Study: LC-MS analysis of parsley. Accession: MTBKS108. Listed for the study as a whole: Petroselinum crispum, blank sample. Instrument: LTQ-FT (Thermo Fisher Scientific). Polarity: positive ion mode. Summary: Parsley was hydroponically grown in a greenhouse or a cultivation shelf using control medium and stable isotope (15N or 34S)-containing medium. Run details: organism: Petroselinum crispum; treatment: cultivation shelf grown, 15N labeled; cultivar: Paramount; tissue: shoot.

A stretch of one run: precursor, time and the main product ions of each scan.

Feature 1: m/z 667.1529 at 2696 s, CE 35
#M/Z, height
287.1154, 100.0
419.1663, 2.3
449.1024, 5.2
491.1410, 3.3
535.1289, 60.9
581.1689, 5.9

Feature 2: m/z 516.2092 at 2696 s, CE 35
#M/Z, height
162.8853, 54.9
168.9307, 2.4
187.0098, 6.0
205.0059, 2.5
253.0204, 6.5
271.0004, 31.4
288.8971, 100.0
306.9561, 74.3
352.1187, 2.4
470.8984, 3.1
497.3005, 2.2

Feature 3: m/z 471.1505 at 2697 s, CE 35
#M/Z, height
179.0604, 6.3
205.0772, 23.4
206.1124, 6.1
223.1523, 100.0
224.1662, 47.3
247.0742, 5.4
264.8125, 3.6
309.0218, 3.9
347.2795, 22.6
348.3297, 14.4
389.6833, 8.1
436.0591, 9.0
453.4633, 14.6
454.1738, 31.1

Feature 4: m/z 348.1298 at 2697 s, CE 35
#M/Z, height
126.0231, 47.7
144.8967, 37.5
150.0731, 6.8
167.9693, 25.7
186.0184, 20.7
204.0795, 33.6
228.1294, 6.9
247.0012, 24.6
268.1357, 17.4
270.0573, 13.8
286.1384, 52.8
288.1398, 10.3
312.1988, 26.9
330.1337, 100.0

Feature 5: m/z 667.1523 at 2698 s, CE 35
#M/Z, height
287.1182, 100.0
419.2614, 2.2
449.1403, 4.9
491.2452, 3.4
535.1446, 62.8
581.0764, 5.5

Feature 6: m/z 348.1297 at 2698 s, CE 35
#M/Z, height
125.9436, 44.8
127.0311, 6.8
144.9559, 35.0
167.9973, 26.2
185.9940, 19.6
204.0828, 38.4
228.0770, 6.9
247.0511, 26.0
268.1812, 17.0
270.1660, 15.2
286.1172, 56.7
288.1274, 11.3
312.1105, 28.2
330.1108, 100.0

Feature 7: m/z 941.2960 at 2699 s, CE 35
#M/Z, height
321.0559, 54.3
529.0511, 41.0
553.7045, 50.0
603.5064, 36.7
765.4100, 100.0
904.4124, 41.1

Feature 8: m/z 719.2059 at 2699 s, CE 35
#M/Z, height
329.3276, 3.1
341.2137, 4.0
543.3747, 74.0
555.2509, 5.3
589.3412, 5.2
621.2715, 3.2
633.2318, 4.8
657.6717, 3.3
664.1569, 9.5
672.5429, 3.7
682.2228, 26.9
683.2230, 3.3
700.2924, 100.0
701.2379, 4.4

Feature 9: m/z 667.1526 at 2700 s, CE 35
#M/Z, height
287.1006, 100.0
419.2841, 2.1
449.2491, 5.2
491.2123, 3.7
535.1841, 62.9
581.1120, 5.3

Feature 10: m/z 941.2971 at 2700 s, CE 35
#M/Z, height
387.1278, 57.5
515.3242, 57.6
529.1937, 100.0
765.6738, 40.3
855.4661, 48.9

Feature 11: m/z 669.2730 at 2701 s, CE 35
#M/Z, height
287.1495, 36.2
288.1000, 32.8
289.1038, 11.2
467.3088, 46.1
511.2288, 17.0
536.2070, 29.4
537.1591, 20.0
589.3652, 12.6
607.3894, 8.7
624.3370, 12.4
625.3312, 59.9
633.2678, 11.5
650.4087, 22.5
651.3340, 100.0

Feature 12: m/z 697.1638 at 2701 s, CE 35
#M/Z, height
302.2205, 4.9
317.1522, 100.0
449.2568, 2.2
479.1987, 5.5
521.1061, 4.1
565.1475, 45.0
611.2759, 7.2

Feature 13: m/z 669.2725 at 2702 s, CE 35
#M/Z, height
287.1668, 33.2
288.1469, 28.7
467.2183, 51.4
511.1445, 15.9
535.3633, 8.4
536.1938, 25.9
537.2650, 8.9
589.3077, 12.8
607.3263, 7.8
624.4606, 14.9
625.3116, 59.5
633.2686, 11.1
650.4737, 25.8
651.3240, 100.0

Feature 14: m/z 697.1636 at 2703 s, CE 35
#M/Z, height
302.1887, 5.2
317.1052, 100.0
449.2551, 2.1
479.1359, 4.8
521.3070, 4.0
565.1253, 49.8
611.1414, 10.1
679.3053, 2.1

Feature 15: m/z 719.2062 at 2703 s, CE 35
#M/Z, height
220.8333, 5.4
470.7073, 7.6
506.9731, 6.8
542.4559, 18.1
543.3146, 90.3
565.1522, 7.8
639.1043, 6.5
644.4431, 7.2
653.4935, 11.8
668.1591, 7.3
675.3186, 10.6
682.3242, 8.7
700.3419, 100.0
701.3575, 16.8

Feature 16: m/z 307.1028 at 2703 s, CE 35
#M/Z, height
108.9377, 4.7
126.9454, 37.3
127.9636, 28.1
187.0753, 26.2
188.0954, 17.0
190.0169, 5.5
205.0335, 61.8
206.0965, 85.4
248.0422, 5.7
271.9952, 47.8
280.2983, 7.8
289.2006, 39.6
290.0397, 100.0
294.1818, 5.2

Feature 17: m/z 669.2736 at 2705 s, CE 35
#M/Z, height
287.1327, 21.5
288.1484, 20.7
466.4717, 7.1
467.3454, 44.5
511.1750, 15.3
535.3075, 7.1
536.2075, 19.4
589.3591, 14.0
607.3584, 7.6
624.5584, 17.9
625.4352, 54.2
633.2621, 12.1
650.4624, 25.3
651.3177, 100.0

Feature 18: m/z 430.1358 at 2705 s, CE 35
#M/Z, height
251.0740, 8.4
255.0281, 15.5
267.1437, 16.5
271.3159, 14.5
283.1541, 21.6
339.1599, 24.6
396.3839, 12.4
397.2199, 15.5
402.4862, 18.5
403.1481, 14.5
411.3177, 100.0
413.0174, 17.3

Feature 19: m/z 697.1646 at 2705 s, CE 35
#M/Z, height
302.1762, 4.9
317.1226, 100.0
449.2238, 2.1
479.1327, 4.4
490.1869, 2.3
521.1451, 3.3
564.1788, 2.1
565.1616, 46.4
611.2726, 7.7
679.2560, 2.8

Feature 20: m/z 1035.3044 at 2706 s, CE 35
#M/Z, height
777.5469, 91.4
990.3993, 100.0

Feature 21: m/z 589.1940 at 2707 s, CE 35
#M/Z, height
301.2418, 34.8
311.1815, 10.8
323.2727, 18.3
335.2431, 14.0
377.1372, 10.2
401.3338, 12.3
435.2393, 10.1
456.4894, 7.8
471.4134, 10.0
501.5170, 10.0
545.4767, 14.2
559.1356, 100.0
570.2843, 9.0
571.3784, 47.1

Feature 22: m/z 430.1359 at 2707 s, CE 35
#M/Z, height
241.9409, 21.4
249.0289, 12.4
278.2065, 12.6
285.0641, 12.7
296.1626, 16.0
353.3548, 14.9
370.3495, 17.2
376.6518, 10.5
385.2472, 12.8
385.8936, 10.4
395.1325, 14.1
403.3264, 16.2
411.2194, 100.0
412.4459, 58.3

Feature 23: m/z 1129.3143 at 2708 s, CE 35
#M/Z, height
1129.7585, 100.0

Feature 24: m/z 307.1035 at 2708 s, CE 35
#M/Z, height
127.0875, 17.0
146.9754, 6.6
163.0931, 11.4
165.1592, 7.6
205.0158, 44.9
271.1762, 7.5
279.2675, 13.0
289.0446, 100.0
292.3114, 7.4

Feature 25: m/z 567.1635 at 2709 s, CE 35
#M/Z, height
271.0798, 100.0
272.1362, 93.6
273.1862, 70.6
404.1603, 3.1
405.2270, 6.8
433.1463, 17.0
434.1242, 32.3
435.1494, 79.2

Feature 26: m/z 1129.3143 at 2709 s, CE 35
#M/Z, height
643.4399, 50.3
1111.6299, 70.7
1112.4614, 100.0

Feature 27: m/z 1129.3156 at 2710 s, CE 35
#M/Z, height
881.6001, 100.0
1083.3152, 69.0

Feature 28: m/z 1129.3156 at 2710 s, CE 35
#M/Z, height
629.4359, 49.2
634.9674, 72.4
721.2176, 58.2
845.4492, 100.0
909.5248, 34.8
949.5024, 68.0
1073.7087, 90.5
1111.1909, 53.8

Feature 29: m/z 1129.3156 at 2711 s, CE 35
#M/Z, height
631.2528, 92.4
969.4564, 83.7
1007.8885, 100.0
1099.6252, 83.7
1112.3325, 59.7

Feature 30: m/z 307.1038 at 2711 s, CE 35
#M/Z, height
127.1247, 14.4
187.0880, 16.0
204.9645, 26.6
246.9232, 6.0
289.0335, 100.0
